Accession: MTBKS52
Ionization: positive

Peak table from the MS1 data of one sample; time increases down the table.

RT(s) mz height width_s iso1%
666 696.420 1.0e1 5 -
667 353.277 2.8e1 3 -
667 143.968 2.1e1 4 -
667 561.281 4.2e1 5 -
667 535.223 1.2e1 4 -
667 158.005 1.1e1 3 -
668 562.276 2.2e1 2 -
669 289.644 1.0e1 4 -
669 452.252 5.4e1 5 -
669 637.205 2.7e1 7 -
669 111.988 1.5e1 7 -
669 278.633 1.0e1 7 -
670 412.215 3.1e1 5 -
670 632.204 3.1e1 7 -
671 139.996 2.5e1 6 -
671 639.213 1.1e1 5 -
671 581.299 2.5e1 11 -
672 480.304 3.2e1 3 -
672 542.333 2.4e1 7 -
672 186.962 1.4e1 4 -
672 112.965 9.7e0 12 -
672 619.264 2.5e1 8 -
672 115.971 1.9e1 4 -
672 185.988 8.5e0 7 -
673 580.290 4.2e1 5 -
673 158.013 8.1e0 4 -
673 261.233 3.7e1 5 -
674 182.990 2.1e1 8 -
674 497.318 5.7e1 8 -
674 498.332 2.4e1 6 -
674 113.020 1.3e1 14 -
674 112.525 1.1e1 10 -
674 515.323 8.1e0 4 -
675 559.171 1.7e1 5 -
675 637.214 2.1e1 3 -
675 533.227 1.0e1 4 -
676 560.395 5.5e1 9 -
676 701.382 2.7e1 7 -
676 563.209 1.9e1 4 -
676 201.012 1.5e1 11 -
676 569.242 1.4e1 6 -
676 281.105 1.0e1 6 -
676 1010.522 1.4e1 6 -
677 482.340 3.2e1 5 -
677 528.254 1.9e1 6 -
677 561.182 3.2e1 9 -
677 560.188 2.7e1 4 -
677 309.222 1.5e1 11 -
677 241.205 1.2e1 4 -
678 261.233 3.6e1 3 -
678 529.268 3.3e1 6 -
678 559.187 2.8e1 3 -
678 1012.542 1.5e1 6 -
678 563.197 2.4e1 9 -
679 1024.617 1.1e1 4 -
679 489.272 5.5e1 4 -
679 482.332 3.2e1 3 -
679 985.571 2.1e1 5 -
679 102.095 1.5e1 7 -
679 291.205 9.0e0 4 -
680 982.563 3.6e1 5 -
680 302.985 8.9e0 5 -
680 354.284 3.8e1 4 33
680 529.262 3.3e1 3 -
680 139.995 2.8e1 9 -
680 182.985 1.5e1 5 -
680 355.298 1.4e1 5 -
680 1065.463 9.1e0 5 -
681 984.572 4.3e1 6 -
681 113.966 3.9e1 5 -
681 982.544 3.7e1 6 -
681 263.243 1.2e1 5 -
681 100.018 1.0e1 8 -
681 632.199 2.6e1 5 -
681 338.291 1.9e1 6 -
682 535.220 1.9e1 4 -
682 262.239 9.1e0 4 -
682 100.512 3.0e1 27 -
683 460.296 2.8e1 8 -
683 619.260 2.8e1 6 -
683 128.957 1.7e1 4 -
683 410.205 1.5e1 4 -
683 357.271 1.2e1 5 -
683 470.154 9.8e0 5 -
683 154.975 1.4e1 5 -
684 542.331 4.4e1 7 -
684 412.218 4.1e1 10 -
684 577.221 2.4e1 7 -
684 287.633 2.3e1 6 -
684 337.181 1.3e1 5 -
684 633.217 3.8e1 7 -
684 111.526 2.0e1 3 -
684 289.137 1.3e1 4 -
685 580.292 5.7e1 7 -
685 489.264 4.6e1 7 -
685 984.562 2.7e1 5 -
685 560.193 2.5e1 4 -
685 240.108 2.2e1 4 -
685 141.006 1.6e1 6 -
685 470.247 2.9e1 10 -
685 288.640 2.7e1 7 -
685 1056.606 1.4e1 5 -
685 101.074 1.2e1 9 -
686 997.647 1.9e1 6 -
686 130.975 1.2e1 6 -
686 140.961 9.1e0 4 -
687 461.300 1.1e1 3 -
687 538.317 5.5e1 4 -
687 488.267 3.3e1 5 -
687 598.320 3.2e1 12 -
687 637.213 2.7e1 4 -
687 155.013 1.6e1 5 -
687 357.262 1.1e1 5 -
687 539.786 8.7e0 4 -
688 561.389 3.5e1 3 -
688 111.524 2.6e1 11 -
688 539.304 1.9e1 4 -
688 571.260 1.7e1 4 -
689 1078.532 1.2e1 3 -
689 460.291 2.2e1 5 -
689 1052.623 1.9e1 6 -
689 636.222 1.4e1 5 -
690 568.237 3.2e1 7 -
690 569.243 2.7e1 3 -
690 286.133 1.8e1 7 -
690 275.208 1.6e1 7 -
690 497.317 5.2e1 5 -
690 571.244 1.8e1 5 -
690 560.187 1.3e1 4 -
691 117.968 9.1e0 5 -
691 407.195 9.1e0 5 -
691 529.263 2.3e1 4 -
692 538.316 5.5e1 6 -
692 533.360 2.8e1 5 -
692 155.004 1.7e1 5 -
692 539.762 9.1e0 3 -
692 543.295 2.5e1 9 -
692 101.078 1.6e1 3 -
692 581.296 1.5e1 6 -
692 545.276 1.0e1 10 -
692 158.008 8.5e0 9 -
693 334.259 2.0e1 6 -
693 482.331 1.9e1 6 -
693 460.297 1.7e1 3 -
694 112.522 1.5e1 13 -
695 524.312 1.5e1 5 -
695 334.262 2.2e1 4 -
695 413.232 1.0e1 5 -
695 117.962 9.1e0 3 -
696 507.287 5.8e1 13 -
696 469.249 5.8e1 9 -
697 580.305 3.5e1 14 -
697 158.971 3.1e1 5 -
697 243.222 1.8e1 3 -
697 471.158 1.5e1 4 -
697 102.095 9.1e0 11 -
697 523.292 4.9e1 7 -
697 143.966 2.6e1 6 -
697 490.273 1.2e1 9 -
697 366.399 9.3e0 6 -
697 500.282 9.1e0 6 -
698 336.273 4.5e1 14 -
698 635.211 1.9e1 4 -
698 287.636 1.7e1 5 -
698 141.004 1.6e1 4 -
699 100.513 2.9e1 6 -
699 542.319 2.1e1 4 -
699 309.217 1.3e1 9 -
699 597.316 4.7e1 5 -
700 113.968 3.5e1 6 -
700 452.255 2.8e1 7 -
700 115.970 2.1e1 11 -
700 112.971 9.9e0 9 -
701 158.966 3.3e1 3 -
701 637.227 1.3e1 7 -
701 111.525 2.6e1 7 -
701 538.326 2.5e1 6 -
701 598.324 1.8e1 4 -
701 243.894 9.1e0 3 -
702 141.004 1.6e1 3 -
703 143.969 2.2e1 8 -
703 100.016 1.2e1 10 -
703 533.363 1.5e1 6 -
704 354.282 3.1e1 4 -
704 635.217 1.8e1 2 -
704 508.293 1.6e1 6 -
704 139.991 4.4e1 8 -
704 560.378 1.3e1 4 -
705 112.520 1.5e1 6 -
705 253.053 9.1e0 6 -
706 110.023 2.7e1 22 -
706 155.004 1.8e1 5 -
706 100.515 2.6e1 4 -
706 117.967 9.2e0 4 -
707 100.511 3.4e1 14 -
707 507.283 3.2e1 3 -
707 145.958 1.2e1 4 -
707 653.238 1.0e1 12 -
707 415.237 3.1e1 7 -
707 184.991 2.8e1 6 -
